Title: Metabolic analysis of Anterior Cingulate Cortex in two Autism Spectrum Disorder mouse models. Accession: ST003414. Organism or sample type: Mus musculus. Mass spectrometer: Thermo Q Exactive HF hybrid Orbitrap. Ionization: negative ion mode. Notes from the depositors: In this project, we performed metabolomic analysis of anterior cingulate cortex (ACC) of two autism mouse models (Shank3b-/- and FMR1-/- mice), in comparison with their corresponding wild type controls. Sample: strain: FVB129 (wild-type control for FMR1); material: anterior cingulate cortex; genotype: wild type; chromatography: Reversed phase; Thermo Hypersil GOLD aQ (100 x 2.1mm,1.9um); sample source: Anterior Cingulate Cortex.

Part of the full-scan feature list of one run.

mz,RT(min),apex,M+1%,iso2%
566.3481,14.88,2.2e5,-,-
573.2090,14.88,2.1e5,-,-
690.3989,14.88,2.1e5,-,-
602.3470,14.88,2.0e5,-,-
150.0239,14.88,1.8e5,-,-
544.3055,14.88,1.1e5,-,-
676.3849,14.88,1.1e5,-,-
435.2531,14.90,5.3e5,30,-
423.2614,14.90,2.5e5,-,-
768.3975,14.90,2.5e5,-,-
432.2630,14.91,4.2e5,-,-
254.0092,14.91,3.8e5,-,-
389.2515,14.91,3.8e5,-,-
375.2737,14.91,3.8e5,-,-
629.4139,14.91,3.7e5,-,-
506.3262,14.91,3.7e5,-,-
433.2596,14.91,3.5e5,-,-
750.5660,14.91,2.3e5,-,-
542.4668,14.93,6.1e5,-,-
628.4150,14.93,5.3e5,-,-
258.1076,14.93,4.6e5,-,-
351.2214,14.93,4.3e5,-,-
627.4152,14.93,4.2e5,-,-
928.4845,14.93,3.9e5,-,-
105.0175,14.93,3.7e5,-,-
237.2227,14.93,3.4e5,-,-
605.4644,14.93,3.2e5,-,-
252.4061,14.93,3.0e5,-,-
823.6343,14.93,2.9e5,-,-
474.1550,14.93,2.9e5,-,-
842.4839,14.93,2.9e5,-,-
353.2322,14.93,2.8e5,-,-
537.2352,14.93,2.3e5,-,-
858.4783,14.93,2.2e5,-,-
596.3582,14.93,2.1e5,-,-
1063.5289,14.93,1.9e5,-,-
630.3794,14.93,1.7e5,-,-
561.4207,14.93,1.7e5,-,-
313.0798,14.94,4.4e5,-,-
946.4946,14.94,3.7e5,53,-
